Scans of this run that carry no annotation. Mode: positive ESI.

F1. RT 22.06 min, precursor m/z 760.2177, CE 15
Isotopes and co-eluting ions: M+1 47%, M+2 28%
#, mass/charge, norm. int.
1, 281.051, 100
2, 282.051, 63
3, 147.066, 54
4, 342.018, 42
5, 283.051, 37
6, 326.967, 33
7, 343.017, 32
8, 207.032, 31
9, 341.019, 30
10, 221.082, 24
11, 417.033, 19
12, 357.068, 17
13, 223.082, 16
14, 149.045, 15

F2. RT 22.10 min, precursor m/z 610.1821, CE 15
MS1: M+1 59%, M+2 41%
#, mass/charge, norm. int.
1, 355.069, 100
2, 267.000, 69
3, 221.085, 63
4, 281.052, 53
5, 356.070, 24
6, 266.994, 24
7, 147.067, 23
8, 268.002, 20
9, 400.984, 20
10, 283.050, 16
11, 357.066, 14
12, 282.051, 14
13, 326.968, 12
14, 149.045, 9

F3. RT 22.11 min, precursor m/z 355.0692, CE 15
#, mass/charge, norm. int.
1, 267.000, 100
2, 190.968, 36
3, 250.970, 30
4, 268.995, 19
5, 325.988, 16
6, 267.998, 14
7, 250.965, 12
8, 342.014, 12
9, 251.971, 11
10, 339.188, 10
11, 326.972, 9
12, 113.079, 9
13, 184.114, 9
14, 110.977, 9

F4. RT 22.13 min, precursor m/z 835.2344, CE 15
#, mass/charge, norm. int.
1, 355.072, 100
2, 283.047, 97
3, 357.067, 95
4, 281.052, 88
5, 147.065, 87
6, 282.053, 78
7, 221.086, 77
8, 356.066, 74
9, 341.016, 65
10, 266.998, 62
11, 222.084, 49
12, 358.063, 42
13, 326.965, 38
14, 355.061, 37

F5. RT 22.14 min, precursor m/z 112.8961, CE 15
#, mass/charge, norm. int.
1, 102.829, 100
2, 110.147, 87

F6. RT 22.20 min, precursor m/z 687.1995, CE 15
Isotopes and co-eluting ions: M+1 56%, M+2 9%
#, mass/charge, norm. int.
1, 343.014, 100
2, 431.088, 44
3, 207.032, 34
4, 341.012, 31
5, 221.086, 31
6, 433.082, 30
7, 341.020, 27
8, 344.013, 26
9, 358.071, 25
10, 283.043, 23
11, 687.206, 22
12, 147.067, 22
13, 402.985, 21
14, 342.011, 20

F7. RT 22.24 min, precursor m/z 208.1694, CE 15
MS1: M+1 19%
#, mass/charge, norm. int.
1, 208.170, 100
2, 192.138, 88
3, 176.107, 37
4, 178.123, 33
5, 193.149, 28
6, 193.144, 22
7, 162.091, 21
8, 177.114, 14
9, 194.152, 9
10, 193.170, 7
11, 163.097, 7
12, 165.118, 7
13, 136.076, 4
14, 153.138, 4

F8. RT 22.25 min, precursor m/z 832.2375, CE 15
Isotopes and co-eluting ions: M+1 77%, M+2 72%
#, mass/charge, norm. int.
1, 355.070, 100
2, 281.052, 73
3, 221.083, 36
4, 356.071, 35
5, 266.999, 30
6, 147.066, 22
7, 341.018, 18
8, 282.051, 16
9, 357.065, 16
10, 326.965, 15
11, 207.032, 13
12, 832.231, 12
13, 327.964, 9
14, 400.986, 8

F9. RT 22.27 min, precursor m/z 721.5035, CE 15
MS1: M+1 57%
#, mass/charge, norm. int.
1, 717.766, 100
2, 612.834, 83
3, 648.368, 82
4, 112.895, 63
5, 121.099, 48
6, 243.130, 44
7, 562.934, 44
8, 175.132, 42
9, 591.648, 42
10, 721.500, 42
11, 452.355, 40
12, 176.873, 40
13, 484.190, 37
14, 548.365, 37

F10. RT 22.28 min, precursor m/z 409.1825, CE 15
#, mass/charge, norm. int.
1, 409.183, 100
2, 253.016, 30
3, 264.159, 29
4, 225.144, 27
5, 103.058, 25
6, 394.315, 21
7, 120.083, 21
8, 306.244, 20
9, 229.180, 18
10, 135.112, 18
11, 314.338, 15
12, 270.793, 14
13, 193.140, 14
14, 150.125, 13

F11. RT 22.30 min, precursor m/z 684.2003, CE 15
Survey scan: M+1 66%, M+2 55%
#, mass/charge, norm. int.
1, 341.017, 100
2, 266.999, 40
3, 429.086, 35
4, 207.031, 34
5, 221.085, 33
6, 281.052, 32
7, 342.016, 30
8, 304.965, 26
9, 343.014, 25
10, 355.066, 24
11, 147.065, 20
12, 430.089, 19
13, 356.071, 16
14, 324.985, 16

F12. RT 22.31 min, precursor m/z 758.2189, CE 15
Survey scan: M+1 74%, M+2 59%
#, mass/charge, norm. int.
1, 281.050, 100
2, 282.051, 35
3, 341.016, 30
4, 221.084, 27
5, 147.066, 20
6, 207.032, 20
7, 758.220, 15
8, 326.965, 13
9, 415.034, 13
10, 503.107, 13
11, 342.020, 12
12, 429.087, 11
13, 355.067, 10
14, 266.997, 10

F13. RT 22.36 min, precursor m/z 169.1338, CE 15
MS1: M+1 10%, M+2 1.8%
#, mass/charge, norm. int.
1, 138.055, 100
2, 126.092, 71
3, 122.100, 66
4, 140.055, 56
5, 169.136, 56
6, 125.047, 51
7, 140.045, 46
8, 112.005, 46
9, 109.076, 39
10, 126.837, 37
11, 133.021, 34

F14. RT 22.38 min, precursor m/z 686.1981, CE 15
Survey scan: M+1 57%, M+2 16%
#, mass/charge, norm. int.
1, 343.015, 100
2, 341.015, 76
3, 342.018, 66
4, 207.033, 48
5, 266.998, 41
6, 147.066, 37
7, 357.071, 35
8, 431.089, 33
9, 355.070, 31
10, 430.089, 31
11, 221.087, 30
12, 209.029, 29
13, 341.022, 29
14, 429.088, 29

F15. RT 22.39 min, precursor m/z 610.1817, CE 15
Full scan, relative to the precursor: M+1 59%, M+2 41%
#, mass/charge, norm. int.
1, 355.070, 100
2, 266.999, 87
3, 281.051, 53
4, 221.084, 43
5, 356.069, 43
6, 357.068, 28
7, 400.984, 26
8, 147.064, 24
9, 222.086, 17
10, 282.051, 15
11, 402.979, 11
12, 415.035, 8
13, 283.049, 8
14, 268.993, 8

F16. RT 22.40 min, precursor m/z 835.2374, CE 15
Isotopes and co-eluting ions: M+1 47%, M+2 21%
#, mass/charge, norm. int.
1, 281.050, 100
2, 357.068, 91
3, 355.069, 88
4, 358.068, 57
5, 282.053, 54
6, 356.069, 54
7, 221.086, 49
8, 835.230, 44
9, 207.029, 36
10, 268.000, 34
11, 222.088, 27
12, 266.998, 25
13, 343.016, 24
14, 416.026, 21

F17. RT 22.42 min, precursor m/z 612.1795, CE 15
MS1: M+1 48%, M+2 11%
#, mass/charge, norm. int.
1, 356.069, 100
2, 355.071, 84
3, 281.048, 73
4, 268.000, 59
5, 266.999, 58
6, 357.071, 57
7, 282.052, 53
8, 357.060, 32
9, 358.070, 29
10, 401.989, 29
11, 283.048, 26
12, 221.085, 24
13, 147.064, 23
14, 284.048, 22

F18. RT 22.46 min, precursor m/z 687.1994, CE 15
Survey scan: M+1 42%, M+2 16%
#, mass/charge, norm. int.
1, 343.015, 100
2, 295.837, 61
3, 209.032, 54
4, 341.020, 50
5, 342.021, 43
6, 147.067, 39
7, 357.066, 36
8, 281.053, 36
9, 221.086, 29
10, 357.076, 28
11, 221.080, 28
12, 207.031, 27
13, 402.980, 27
14, 345.016, 27

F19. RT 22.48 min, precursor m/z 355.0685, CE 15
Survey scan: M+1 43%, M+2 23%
#, mass/charge, norm. int.
1, 266.999, 100
2, 250.968, 54
3, 321.233, 24
4, 326.964, 22
5, 178.965, 21
6, 251.973, 19
7, 176.880, 19
8, 222.937, 16
9, 180.959, 15
10, 194.891, 14
11, 355.065, 14
12, 324.978, 13
13, 252.971, 13
14, 286.150, 12

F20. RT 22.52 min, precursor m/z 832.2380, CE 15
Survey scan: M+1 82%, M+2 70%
#, mass/charge, norm. int.
1, 355.070, 100
2, 281.051, 60
3, 221.084, 40
4, 341.018, 34
5, 356.071, 30
6, 266.998, 30
7, 282.050, 19
8, 207.032, 17
9, 147.066, 16
10, 326.966, 16
11, 357.072, 12
12, 222.088, 12
13, 342.017, 10
14, 415.037, 10

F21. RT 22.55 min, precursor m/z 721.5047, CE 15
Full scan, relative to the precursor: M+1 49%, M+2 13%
#, mass/charge, norm. int.
1, 721.508, 100
2, 160.901, 47
3, 283.259, 37
4, 385.206, 33
5, 472.949, 28
6, 595.465, 28
7, 112.894, 27
8, 140.067, 27
9, 689.339, 27
10, 706.534, 27
11, 335.133, 25
12, 381.321, 24
13, 717.363, 24
14, 585.309, 23

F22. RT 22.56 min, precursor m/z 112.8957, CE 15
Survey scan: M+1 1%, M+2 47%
#, mass/charge, norm. int.
1, 112.199, 100

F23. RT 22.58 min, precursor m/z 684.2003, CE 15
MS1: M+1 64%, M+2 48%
#, mass/charge, norm. int.
1, 341.016, 100
2, 221.085, 39
3, 207.033, 36
4, 429.086, 35
5, 355.070, 30
6, 342.016, 29
7, 266.999, 28
8, 281.051, 26
9, 343.015, 24
10, 429.094, 18
11, 147.065, 18
12, 356.068, 13
13, 222.085, 12
14, 430.087, 11

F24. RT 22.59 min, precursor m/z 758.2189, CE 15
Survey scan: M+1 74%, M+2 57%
#, mass/charge, norm. int.
1, 281.051, 100
2, 341.018, 47
3, 221.085, 25
4, 282.050, 24
5, 326.965, 20
6, 147.066, 20
7, 355.069, 18
8, 207.032, 17
9, 415.036, 13
10, 503.106, 13
11, 283.046, 13
12, 342.018, 12
13, 429.088, 12
14, 324.986, 11

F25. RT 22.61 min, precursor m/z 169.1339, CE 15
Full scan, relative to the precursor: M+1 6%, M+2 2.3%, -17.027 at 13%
#, mass/charge, norm. int.
1, 125.056, 100
2, 154.066, 87
3, 100.073, 82
4, 111.080, 80
5, 169.136, 72
6, 107.074, 69
7, 137.106, 62
8, 111.095, 49
9, 124.084, 49
10, 165.854, 41
11, 129.072, 38

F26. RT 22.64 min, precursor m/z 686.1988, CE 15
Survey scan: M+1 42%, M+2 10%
#, mass/charge, norm. int.
1, 341.016, 100
2, 343.014, 73
3, 207.032, 72
4, 221.083, 66
5, 342.022, 49
6, 356.071, 45
7, 357.068, 42
8, 267.000, 42
9, 431.081, 42
10, 342.013, 39
11, 430.088, 37
12, 147.064, 36
13, 430.095, 33
14, 268.001, 32

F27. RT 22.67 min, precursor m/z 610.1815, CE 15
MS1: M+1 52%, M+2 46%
#, mass/charge, norm. int.
1, 355.069, 100
2, 266.999, 63
3, 221.083, 44
4, 281.049, 40
5, 400.984, 35
6, 356.070, 34
7, 147.066, 20
8, 415.039, 18
9, 357.068, 16
10, 268.995, 12
11, 267.997, 12
12, 282.051, 11
13, 222.083, 11
14, 610.189, 9

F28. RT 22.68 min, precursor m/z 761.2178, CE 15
#, mass/charge, norm. int.
1, 281.052, 100
2, 283.046, 50
3, 149.065, 43
4, 147.066, 40
5, 343.015, 39
6, 283.053, 39
7, 357.066, 35
8, 267.000, 34
9, 356.070, 34
10, 282.052, 31
11, 222.087, 28
12, 342.018, 25
13, 341.026, 23
14, 341.011, 23

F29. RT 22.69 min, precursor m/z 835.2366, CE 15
#, mass/charge, norm. int.
1, 355.070, 100
2, 282.050, 75
3, 357.067, 72
4, 356.068, 68
5, 281.050, 60
6, 283.048, 51
7, 221.086, 49
8, 341.018, 28
9, 359.066, 26
10, 266.997, 26
11, 147.066, 25
12, 835.229, 21
13, 327.966, 21
14, 328.960, 17

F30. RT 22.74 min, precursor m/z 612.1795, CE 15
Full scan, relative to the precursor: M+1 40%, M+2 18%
#, mass/charge, norm. int.
1, 356.070, 100
2, 281.050, 72
3, 355.072, 68
4, 267.001, 66
5, 357.069, 64
6, 221.088, 43
7, 222.081, 34
8, 358.064, 32
9, 282.045, 27
10, 357.058, 26
11, 269.001, 25
12, 281.060, 24
13, 283.046, 23
14, 402.983, 22

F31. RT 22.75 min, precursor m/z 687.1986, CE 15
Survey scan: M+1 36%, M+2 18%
#, mass/charge, norm. int.
1, 343.014, 100
2, 341.018, 60
3, 431.084, 59
4, 221.083, 59
5, 342.019, 55
6, 207.032, 45
7, 267.000, 32
8, 267.997, 27
9, 344.013, 27
10, 429.088, 25
11, 223.085, 24
12, 687.194, 23
13, 433.087, 22
14, 268.995, 21

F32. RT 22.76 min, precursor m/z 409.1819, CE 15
#, mass/charge, norm. int.
1, 409.181, 100
2, 327.077, 37
3, 137.110, 25
4, 189.163, 15
5, 311.296, 15
6, 373.083, 14
7, 205.030, 12
8, 284.241, 11
9, 351.282, 11
10, 295.156, 10
11, 122.092, 10
12, 393.321, 9
13, 394.244, 9
14, 316.245, 9

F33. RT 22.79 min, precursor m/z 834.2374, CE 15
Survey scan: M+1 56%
#, mass/charge, norm. int.
1, 355.069, 100
2, 281.051, 86
3, 221.085, 72
4, 356.070, 69
5, 357.069, 54
6, 266.997, 33
7, 267.998, 25
8, 326.964, 23
9, 283.051, 19
10, 222.085, 18
11, 341.016, 18
12, 207.031, 15
13, 416.036, 13
14, 342.021, 12

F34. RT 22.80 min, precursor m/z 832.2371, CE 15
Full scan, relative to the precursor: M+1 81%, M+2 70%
#, mass/charge, norm. int.
1, 355.069, 100
2, 281.051, 63
3, 341.017, 28
4, 221.084, 27
5, 356.073, 26
6, 357.068, 20
7, 266.998, 19
8, 147.066, 18
9, 207.032, 14
10, 222.085, 11
11, 415.032, 10
12, 282.047, 10
13, 342.020, 10
14, 268.001, 9

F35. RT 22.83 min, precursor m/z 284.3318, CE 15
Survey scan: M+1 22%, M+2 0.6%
#, mass/charge, norm. int.
1, 284.331, 100
2, 252.959, 4
3, 271.953, 4
4, 269.979, 4
5, 132.088, 4
6, 222.935, 3
7, 186.102, 3
8, 178.970, 3
9, 145.078, 3
10, 124.084, 3
11, 267.002, 2
12, 269.156, 2
13, 191.084, 2
14, 240.236, 2

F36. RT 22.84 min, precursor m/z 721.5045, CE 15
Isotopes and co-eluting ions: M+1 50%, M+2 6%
#, mass/charge, norm. int.
1, 112.896, 100
2, 291.229, 62
3, 450.012, 62
4, 114.894, 59
5, 523.469, 51
6, 410.823, 50
7, 685.311, 46
8, 490.341, 44
9, 247.204, 41
10, 385.208, 40
11, 350.287, 36
12, 325.091, 35
13, 267.006, 33
14, 286.775, 33

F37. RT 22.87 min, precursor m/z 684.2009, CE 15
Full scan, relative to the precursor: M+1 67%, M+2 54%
#, mass/charge, norm. int.
1, 341.018, 100
2, 429.087, 47
3, 355.070, 43
4, 221.084, 41
5, 207.032, 39
6, 342.018, 32
7, 266.999, 31
8, 281.050, 29
9, 343.015, 22
10, 430.086, 19
11, 400.983, 17
12, 147.065, 17
13, 684.201, 12
14, 357.067, 11

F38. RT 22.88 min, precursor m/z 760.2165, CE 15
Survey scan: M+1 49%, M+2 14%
#, mass/charge, norm. int.
1, 281.052, 100
2, 283.049, 55
3, 282.051, 48
4, 221.084, 41
5, 341.021, 40
6, 342.016, 25
7, 207.034, 24
8, 147.065, 22
9, 343.015, 17
10, 431.082, 15
11, 328.962, 13
12, 355.069, 12
13, 341.012, 12
14, 505.105, 11

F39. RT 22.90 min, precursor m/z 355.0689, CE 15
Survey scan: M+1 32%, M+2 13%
#, mass/charge, norm. int.
1, 266.998, 100
2, 155.164, 84
3, 250.970, 83
4, 268.001, 23
5, 305.056, 22
6, 341.018, 19
7, 262.263, 19
8, 103.074, 18
9, 270.002, 16
10, 338.343, 16
11, 339.186, 15
12, 268.981, 14
13, 285.007, 14
14, 268.300, 14

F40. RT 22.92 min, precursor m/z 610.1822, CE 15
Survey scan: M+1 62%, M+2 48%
#, mass/charge, norm. int.
1, 355.069, 100
2, 266.999, 81
3, 281.051, 60
4, 221.085, 59
5, 356.070, 36
6, 147.065, 32
7, 357.069, 31
8, 400.982, 29
9, 281.056, 27
10, 402.983, 17
11, 207.032, 14
12, 269.001, 13
13, 250.970, 12
14, 358.066, 12

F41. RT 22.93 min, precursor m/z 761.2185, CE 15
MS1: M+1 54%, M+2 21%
#, mass/charge, norm. int.
1, 283.049, 100
2, 281.053, 73
3, 281.046, 69
4, 282.051, 66
5, 761.208, 52
6, 221.085, 46
7, 344.017, 45
8, 284.050, 37
9, 341.016, 32
10, 343.013, 31
11, 147.068, 31
12, 505.113, 28
13, 328.959, 28
14, 356.072, 25

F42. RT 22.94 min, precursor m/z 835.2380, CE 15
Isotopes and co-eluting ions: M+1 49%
#, mass/charge, norm. int.
1, 355.068, 100
2, 357.068, 88
3, 282.050, 64
4, 356.070, 61
5, 283.048, 52
6, 266.996, 52
7, 341.017, 46
8, 221.082, 43
9, 835.244, 41
10, 281.051, 41
11, 343.016, 40
12, 147.065, 35
13, 268.002, 35
14, 207.030, 35

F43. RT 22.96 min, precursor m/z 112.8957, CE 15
#, mass/charge, norm. int.
1, 112.116, 100

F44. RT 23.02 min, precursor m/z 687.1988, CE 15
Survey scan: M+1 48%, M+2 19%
#, mass/charge, norm. int.
1, 343.013, 100
2, 267.000, 29
3, 341.020, 28
4, 432.082, 27
5, 357.066, 25
6, 207.031, 23
7, 431.089, 22
8, 268.991, 18
9, 342.012, 18
10, 221.082, 17
11, 344.016, 16
12, 283.046, 16
13, 281.049, 14
14, 341.012, 14

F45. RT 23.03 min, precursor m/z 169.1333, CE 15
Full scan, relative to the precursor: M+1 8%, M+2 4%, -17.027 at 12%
#, mass/charge, norm. int.
1, 169.135, 100
2, 152.127, 48
3, 153.137, 48
4, 136.114, 41
5, 117.067, 39
6, 128.062, 39
7, 157.083, 35

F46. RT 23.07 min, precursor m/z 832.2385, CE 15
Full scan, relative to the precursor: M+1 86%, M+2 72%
#, mass/charge, norm. int.
1, 355.070, 100
2, 281.053, 45
3, 221.084, 45
4, 356.071, 36
5, 267.000, 32
6, 281.047, 29
7, 207.032, 16
8, 429.087, 16
9, 415.039, 15
10, 503.110, 15
11, 283.048, 14
12, 341.021, 13
13, 147.066, 12
14, 341.011, 12

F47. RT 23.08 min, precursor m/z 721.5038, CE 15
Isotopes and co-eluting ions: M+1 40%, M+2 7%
#, mass/charge, norm. int.
1, 112.898, 100
2, 721.510, 46
3, 443.930, 31
4, 176.872, 29
5, 338.767, 28
6, 516.227, 27
7, 313.141, 25
8, 331.279, 25
9, 464.375, 25
10, 236.134, 25
11, 482.261, 25
12, 633.420, 25
13, 187.126, 23
14, 685.950, 23

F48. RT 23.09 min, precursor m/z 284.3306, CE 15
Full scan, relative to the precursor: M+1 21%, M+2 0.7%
#, mass/charge, norm. int.
1, 224.204, 100
2, 284.328, 83
3, 133.140, 13
4, 180.943, 8
5, 240.230, 8
6, 251.960, 6
7, 252.941, 5
8, 155.092, 5
9, 268.000, 5
10, 268.999, 5
11, 121.102, 4
12, 160.074, 4
13, 224.225, 4
14, 197.124, 4

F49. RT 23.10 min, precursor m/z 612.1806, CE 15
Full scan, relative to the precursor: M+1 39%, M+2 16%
#, mass/charge, norm. int.
1, 357.065, 100
2, 356.070, 78
3, 402.983, 55
4, 221.084, 52
5, 267.999, 49
6, 266.998, 44
7, 355.067, 37
8, 222.082, 37
9, 269.000, 34
10, 268.993, 31
11, 385.958, 30
12, 281.054, 29
13, 282.050, 29
14, 223.085, 27

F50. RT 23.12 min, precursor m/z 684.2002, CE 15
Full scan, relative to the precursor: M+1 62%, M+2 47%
#, mass/charge, norm. int.
1, 341.017, 100
2, 429.087, 57
3, 221.084, 35
4, 355.069, 34
5, 207.032, 33
6, 342.019, 31
7, 266.998, 28
8, 281.051, 22
9, 343.014, 16
10, 430.089, 13
11, 147.066, 12
12, 324.986, 10
13, 149.046, 10
14, 356.070, 9

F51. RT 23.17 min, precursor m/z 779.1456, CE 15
#, mass/charge, norm. int.
1, 779.149, 100
2, 537.495, 9
3, 595.998, 9
4, 123.115, 9
5, 708.452, 8
6, 112.893, 8
7, 278.214, 8
8, 752.588, 6
9, 238.151, 6
10, 700.924, 6
11, 149.022, 6
12, 248.014, 6
13, 173.084, 5
14, 317.102, 5

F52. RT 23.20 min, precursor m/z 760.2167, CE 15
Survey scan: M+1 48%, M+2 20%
#, mass/charge, norm. int.
1, 281.051, 100
2, 282.051, 57
3, 341.018, 48
4, 221.085, 38
5, 283.047, 28
6, 431.086, 24
7, 417.130, 24
8, 342.015, 23
9, 343.018, 21
10, 147.063, 18
11, 429.090, 14
12, 266.999, 13
13, 356.071, 13
14, 222.085, 12

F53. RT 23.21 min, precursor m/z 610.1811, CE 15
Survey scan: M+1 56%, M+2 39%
#, mass/charge, norm. int.
1, 355.072, 100
2, 267.001, 54
3, 281.049, 53
4, 221.084, 52
5, 400.983, 38
6, 356.072, 32
7, 355.061, 32
8, 357.071, 25
9, 267.999, 23
10, 266.993, 23
11, 282.050, 21
12, 207.032, 17
13, 223.082, 14
14, 147.067, 13

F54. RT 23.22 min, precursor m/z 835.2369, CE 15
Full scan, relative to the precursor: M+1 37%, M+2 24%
#, mass/charge, norm. int.
1, 357.065, 100
2, 356.069, 81
3, 355.072, 72
4, 203.146, 69
5, 221.084, 67
6, 281.050, 58
7, 282.052, 47
8, 223.083, 32
9, 267.000, 30
10, 341.019, 27
11, 358.066, 26
12, 283.045, 25
13, 835.231, 24
14, 417.032, 24

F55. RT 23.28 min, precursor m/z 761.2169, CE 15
#, mass/charge, norm. int.
1, 283.050, 100
2, 281.048, 77
3, 147.068, 42
4, 221.085, 36
5, 281.056, 34
6, 431.084, 34
7, 282.055, 32
8, 327.964, 23
9, 223.082, 21
10, 341.011, 20
11, 282.048, 20
12, 343.009, 19
13, 417.031, 19
14, 149.062, 17

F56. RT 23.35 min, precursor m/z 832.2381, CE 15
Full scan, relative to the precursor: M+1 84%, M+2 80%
#, mass/charge, norm. int.
1, 355.069, 100
2, 281.051, 61
3, 221.085, 50
4, 267.000, 38
5, 356.071, 38
6, 147.067, 25
7, 341.018, 21
8, 207.032, 20
9, 282.052, 17
10, 357.068, 11
11, 342.017, 10
12, 222.089, 8
13, 207.037, 8
14, 268.995, 7

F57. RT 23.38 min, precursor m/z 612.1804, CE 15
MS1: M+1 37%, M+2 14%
#, mass/charge, norm. int.
1, 356.071, 100
2, 221.084, 90
3, 266.997, 88
4, 268.997, 68
5, 357.064, 60
6, 355.067, 57
7, 268.001, 41
8, 358.068, 36
9, 401.986, 36
10, 357.072, 36
11, 281.052, 31
12, 355.077, 27
13, 207.034, 27
14, 255.230, 26

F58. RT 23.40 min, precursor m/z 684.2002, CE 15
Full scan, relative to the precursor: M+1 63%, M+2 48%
#, mass/charge, norm. int.
1, 341.017, 100
2, 429.088, 48
3, 221.085, 45
4, 342.019, 34
5, 355.069, 34
6, 207.032, 29
7, 147.066, 29
8, 266.999, 27
9, 281.052, 24
10, 430.089, 23
11, 324.986, 17
12, 356.070, 13
13, 343.019, 11
14, 400.985, 11

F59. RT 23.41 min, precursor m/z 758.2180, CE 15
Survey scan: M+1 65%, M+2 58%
#, mass/charge, norm. int.
1, 281.052, 100
2, 341.017, 56
3, 282.052, 36
4, 147.066, 26
5, 221.084, 25
6, 342.020, 20
7, 283.047, 18
8, 326.965, 18
9, 207.032, 17
10, 429.091, 13
11, 355.069, 13
12, 415.038, 11
13, 758.216, 10
14, 503.103, 10

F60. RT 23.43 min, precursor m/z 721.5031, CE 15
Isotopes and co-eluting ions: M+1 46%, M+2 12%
#, mass/charge, norm. int.
1, 305.786, 100
2, 542.157, 99
3, 128.063, 69
4, 721.502, 42
5, 112.897, 20
6, 681.170, 16
7, 712.352, 16
8, 670.511, 14
9, 123.048, 13
10, 468.357, 13
11, 167.156, 11
12, 270.802, 11
13, 372.741, 11
14, 606.342, 11

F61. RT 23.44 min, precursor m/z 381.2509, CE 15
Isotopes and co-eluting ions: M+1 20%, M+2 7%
#, mass/charge, norm. int.
1, 341.021, 100
2, 176.875, 93
3, 324.989, 60
4, 199.149, 50
5, 268.169, 45
6, 341.012, 39
7, 183.171, 37
8, 325.981, 36
9, 237.238, 35
10, 152.142, 34
11, 230.975, 30
12, 240.236, 30
13, 114.892, 29
14, 246.103, 29

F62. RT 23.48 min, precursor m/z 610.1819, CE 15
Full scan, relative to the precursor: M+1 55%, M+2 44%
#, mass/charge, norm. int.
1, 355.070, 100
2, 281.051, 60
3, 266.999, 58
4, 221.084, 34
5, 356.070, 29
6, 267.998, 27
7, 357.069, 23
8, 282.052, 18
9, 147.066, 14
10, 283.046, 13
11, 400.988, 11
12, 326.964, 11
13, 207.033, 10
14, 610.178, 9

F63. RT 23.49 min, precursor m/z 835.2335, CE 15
#, mass/charge, norm. int.
1, 281.051, 100
2, 355.068, 90
3, 356.071, 62
4, 357.072, 48
5, 221.084, 45
6, 282.051, 45
7, 266.999, 30
8, 357.065, 29
9, 283.051, 28
10, 207.034, 23
11, 343.018, 19
12, 268.002, 18
13, 224.083, 18
14, 341.009, 17

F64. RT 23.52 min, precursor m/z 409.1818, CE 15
#, mass/charge, norm. int.
1, 409.183, 100
2, 369.127, 43
3, 160.901, 31
4, 333.962, 27
5, 306.964, 20
6, 392.330, 19
7, 116.894, 18
8, 332.111, 18
9, 163.978, 15
10, 168.061, 15
11, 367.196, 15
12, 311.303, 13
13, 316.744, 13
14, 335.266, 13

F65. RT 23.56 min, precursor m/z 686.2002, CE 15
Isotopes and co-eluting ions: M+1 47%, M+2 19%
#, mass/charge, norm. int.
1, 341.015, 100
2, 343.015, 79
3, 342.018, 71
4, 221.085, 68
5, 431.084, 58
6, 207.032, 56
7, 342.025, 48
8, 341.022, 45
9, 429.091, 42
10, 430.089, 39
11, 281.049, 37
12, 267.001, 34
13, 147.067, 31
14, 267.998, 29

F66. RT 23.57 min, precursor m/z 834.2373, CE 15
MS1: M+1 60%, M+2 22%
#, mass/charge, norm. int.
1, 281.050, 100
2, 355.069, 90
3, 221.083, 48
4, 356.072, 44
5, 357.073, 31
6, 283.050, 28
7, 357.064, 27
8, 342.019, 27
9, 266.995, 27
10, 207.032, 25
11, 282.056, 24
12, 222.083, 24
13, 223.082, 24
14, 267.003, 19

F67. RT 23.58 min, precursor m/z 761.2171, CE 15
#, mass/charge, norm. int.
1, 281.050, 100
2, 283.050, 66
3, 342.018, 55
4, 221.085, 52
5, 282.049, 48
6, 107.095, 33
7, 328.962, 30
8, 343.014, 25
9, 341.018, 22
10, 147.064, 21
11, 148.067, 21
12, 358.060, 19
13, 417.038, 18
14, 207.033, 17

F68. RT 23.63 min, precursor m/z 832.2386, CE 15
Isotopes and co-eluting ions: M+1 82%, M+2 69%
#, mass/charge, norm. int.
1, 355.069, 100
2, 281.050, 62
3, 221.084, 47
4, 356.072, 32
5, 266.999, 27
6, 341.018, 27
7, 147.065, 17
8, 832.237, 16
9, 357.066, 15
10, 326.962, 12
11, 282.053, 12
12, 415.035, 12
13, 342.017, 10
14, 356.063, 9

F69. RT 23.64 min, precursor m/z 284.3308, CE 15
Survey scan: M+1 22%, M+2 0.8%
#, mass/charge, norm. int.
1, 284.332, 100
2, 211.152, 7
3, 158.101, 7
4, 196.977, 6
5, 140.984, 6
6, 112.135, 5
7, 227.155, 4
8, 266.997, 4
9, 267.997, 4
10, 268.306, 4
11, 269.198, 4
12, 214.156, 4
13, 216.164, 3
14, 230.094, 3

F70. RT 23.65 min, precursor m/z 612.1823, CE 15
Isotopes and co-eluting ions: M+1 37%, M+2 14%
#, mass/charge, norm. int.
1, 357.069, 100
2, 356.069, 74
3, 268.992, 71
4, 281.051, 61
5, 267.002, 51
6, 355.070, 50
7, 282.048, 49
8, 268.000, 48
9, 221.087, 36
10, 266.996, 32
11, 222.086, 28
12, 283.048, 28
13, 223.078, 27
14, 401.985, 24

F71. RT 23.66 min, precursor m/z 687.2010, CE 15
#, mass/charge, norm. int.
1, 343.018, 100
2, 341.020, 57
3, 207.033, 55
4, 344.014, 55
5, 357.070, 45
6, 147.067, 39
7, 266.996, 38
8, 221.084, 38
9, 430.092, 37
10, 431.095, 36
11, 268.999, 34
12, 432.085, 31
13, 431.083, 29
14, 356.070, 27

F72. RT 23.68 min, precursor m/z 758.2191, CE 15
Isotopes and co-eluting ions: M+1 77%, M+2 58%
#, mass/charge, norm. int.
1, 281.051, 100
2, 341.017, 50
3, 221.085, 30
4, 282.050, 30
5, 147.066, 22
6, 207.032, 20
7, 429.087, 18
8, 342.019, 15
9, 355.070, 15
10, 415.034, 15
11, 326.964, 14
12, 267.000, 14
13, 758.220, 12
14, 503.103, 10

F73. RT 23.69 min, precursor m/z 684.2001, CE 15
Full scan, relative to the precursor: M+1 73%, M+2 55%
#, mass/charge, norm. int.
1, 341.018, 100
2, 355.070, 53
3, 221.084, 42
4, 429.089, 42
5, 207.033, 33
6, 266.999, 27
7, 147.066, 26
8, 281.052, 24
9, 430.089, 23
10, 342.018, 17
11, 324.986, 17
12, 356.070, 16
13, 343.019, 13
14, 342.025, 9

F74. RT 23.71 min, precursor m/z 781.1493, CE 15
#, mass/charge, norm. int.
1, 781.141, 100
2, 651.531, 41
3, 781.158, 24
4, 706.420, 21
5, 678.960, 20
6, 121.102, 19
7, 714.079, 19
8, 227.204, 19
9, 112.894, 17
10, 605.272, 17
11, 178.871, 17
12, 227.198, 17
13, 109.099, 15
14, 551.382, 14

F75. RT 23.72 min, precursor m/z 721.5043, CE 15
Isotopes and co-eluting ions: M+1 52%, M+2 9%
#, mass/charge, norm. int.
1, 721.495, 100
2, 431.107, 69
3, 114.895, 52
4, 306.790, 47
5, 624.643, 47
6, 381.158, 44
7, 282.280, 42
8, 466.079, 39
9, 629.318, 36
10, 112.896, 35
11, 154.126, 33
12, 562.290, 30
13, 528.024, 29
14, 538.653, 28

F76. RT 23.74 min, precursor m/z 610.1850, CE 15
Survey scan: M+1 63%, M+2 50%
#, mass/charge, norm. int.
1, 355.068, 100
2, 266.999, 87
3, 281.051, 58
4, 221.086, 50
5, 356.070, 46
6, 357.071, 24
7, 400.981, 23
8, 149.044, 14
9, 147.065, 13
10, 401.984, 12
11, 282.048, 12
12, 326.965, 12
13, 415.035, 11
14, 283.043, 10

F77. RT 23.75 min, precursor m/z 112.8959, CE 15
#, mass/charge, norm. int.
1, 110.511, 100
2, 111.324, 100

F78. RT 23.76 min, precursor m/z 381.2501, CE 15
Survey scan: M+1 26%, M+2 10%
#, mass/charge, norm. int.
1, 341.015, 100
2, 324.985, 87
3, 155.018, 70
4, 240.236, 67
5, 337.668, 41
6, 381.248, 35
7, 112.077, 34
8, 200.104, 34
9, 324.225, 34
10, 319.068, 32
11, 228.093, 31
12, 198.124, 29
13, 363.216, 28
14, 227.104, 27

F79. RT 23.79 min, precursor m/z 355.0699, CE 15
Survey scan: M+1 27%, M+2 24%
#, mass/charge, norm. int.
1, 267.000, 100
2, 324.984, 72
3, 250.970, 61
4, 341.021, 38
5, 341.010, 31
6, 254.082, 24
7, 311.211, 23
8, 268.997, 23
9, 326.968, 22
10, 355.070, 20
11, 341.030, 19
12, 222.932, 19
13, 301.118, 18
14, 182.092, 17

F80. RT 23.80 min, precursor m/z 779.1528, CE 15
#, mass/charge, norm. int.
1, 779.147, 100
2, 114.895, 23
3, 176.879, 21
4, 160.898, 17
5, 588.699, 9
6, 629.364, 9
7, 320.887, 8
8, 350.758, 8
9, 376.204, 8
10, 530.751, 8
11, 652.245, 8
12, 227.130, 8
13, 112.893, 8
14, 704.284, 7

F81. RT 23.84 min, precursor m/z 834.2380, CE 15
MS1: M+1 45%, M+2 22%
#, mass/charge, norm. int.
1, 355.070, 100
2, 356.070, 97
3, 281.050, 93
4, 147.065, 45
5, 341.020, 45
6, 283.049, 40
7, 221.082, 38
8, 266.996, 33
9, 357.070, 27
10, 222.085, 24
11, 207.032, 23
12, 326.965, 21
13, 282.048, 20
14, 282.054, 18

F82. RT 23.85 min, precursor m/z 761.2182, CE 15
#, mass/charge, norm. int.
1, 283.049, 100
2, 281.050, 76
3, 147.065, 38
4, 282.055, 30
5, 282.048, 27
6, 221.085, 26
7, 505.106, 22
8, 343.012, 18
9, 222.086, 18
10, 342.016, 18
11, 267.001, 17
12, 341.020, 17
13, 343.021, 15
14, 344.017, 14

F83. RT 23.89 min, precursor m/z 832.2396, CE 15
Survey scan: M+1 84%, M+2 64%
#, mass/charge, norm. int.
1, 355.070, 100
2, 281.050, 58
3, 341.018, 26
4, 221.082, 24
5, 248.253, 23
6, 221.088, 22
7, 267.002, 22
8, 326.967, 16
9, 207.033, 15
10, 357.063, 14
11, 356.074, 13
12, 147.067, 12
13, 415.041, 11
14, 222.084, 11

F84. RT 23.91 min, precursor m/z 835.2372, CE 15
#, mass/charge, norm. int.
1, 281.051, 100
2, 356.068, 97
3, 357.069, 96
4, 355.071, 95
5, 329.293, 90
6, 266.999, 78
7, 283.049, 66
8, 221.083, 61
9, 223.082, 42
10, 282.053, 38
11, 207.032, 37
12, 358.071, 30
13, 147.066, 29
14, 343.014, 28

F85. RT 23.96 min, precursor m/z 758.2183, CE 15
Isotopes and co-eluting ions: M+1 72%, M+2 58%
#, mass/charge, norm. int.
1, 281.050, 100
2, 341.019, 46
3, 147.066, 29
4, 221.085, 29
5, 207.033, 21
6, 355.068, 20
7, 326.966, 18
8, 342.017, 17
9, 758.220, 12
10, 415.032, 12
11, 282.054, 11
12, 282.047, 11
13, 267.000, 11
14, 148.067, 10

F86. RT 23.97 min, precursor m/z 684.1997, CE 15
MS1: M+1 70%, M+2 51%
#, mass/charge, norm. int.
1, 341.017, 100
2, 429.087, 46
3, 221.084, 39
4, 355.069, 34
5, 342.017, 33
6, 207.032, 27
7, 266.998, 23
8, 281.051, 20
9, 147.067, 20
10, 384.281, 13
11, 430.087, 11
12, 343.014, 11
13, 324.985, 11
14, 138.821, 9

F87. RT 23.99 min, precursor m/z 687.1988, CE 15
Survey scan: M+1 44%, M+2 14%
#, mass/charge, norm. int.
1, 431.087, 100
2, 343.011, 94
3, 341.014, 91
4, 343.019, 68
5, 147.068, 53
6, 222.085, 52
7, 344.019, 49
8, 281.050, 45
9, 148.068, 39
10, 342.018, 38
11, 267.000, 34
12, 432.082, 33
13, 207.033, 33
14, 357.065, 33

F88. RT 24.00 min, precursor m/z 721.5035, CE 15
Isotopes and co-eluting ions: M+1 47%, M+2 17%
#, mass/charge, norm. int.
1, 127.932, 100
2, 721.493, 35
3, 114.892, 19
4, 693.511, 14
5, 176.877, 13
6, 329.290, 13
7, 213.105, 12
8, 423.967, 12
9, 354.866, 11
10, 357.948, 11
11, 465.293, 10
12, 506.723, 10
13, 623.185, 10
14, 663.294, 10

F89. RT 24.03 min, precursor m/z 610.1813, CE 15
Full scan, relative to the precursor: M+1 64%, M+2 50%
#, mass/charge, norm. int.
1, 355.068, 100
2, 266.999, 83
3, 221.085, 56
4, 281.051, 44
5, 400.986, 24
6, 355.077, 22
7, 268.000, 22
8, 282.052, 21
9, 356.066, 20
10, 147.066, 18
11, 401.980, 17
12, 357.067, 17
13, 268.998, 17
14, 356.076, 12

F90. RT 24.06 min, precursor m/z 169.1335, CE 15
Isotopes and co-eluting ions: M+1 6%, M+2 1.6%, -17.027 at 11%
#, mass/charge, norm. int.
1, 155.087, 100
2, 136.077, 86
3, 156.832, 83
4, 128.058, 75
5, 110.095, 68
6, 119.073, 68
7, 155.063, 61
8, 169.135, 61
9, 166.063, 54
10, 167.072, 50

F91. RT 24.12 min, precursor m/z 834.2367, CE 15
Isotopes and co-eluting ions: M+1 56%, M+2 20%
#, mass/charge, norm. int.
1, 355.073, 100
2, 281.052, 100
3, 357.066, 67
4, 266.997, 62
5, 355.066, 53
6, 356.076, 47
7, 221.082, 46
8, 282.052, 44
9, 356.064, 40
10, 223.083, 31
11, 147.065, 29
12, 834.232, 28
13, 207.031, 26
14, 222.088, 25

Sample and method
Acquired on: Waters SYNAPT G2-S
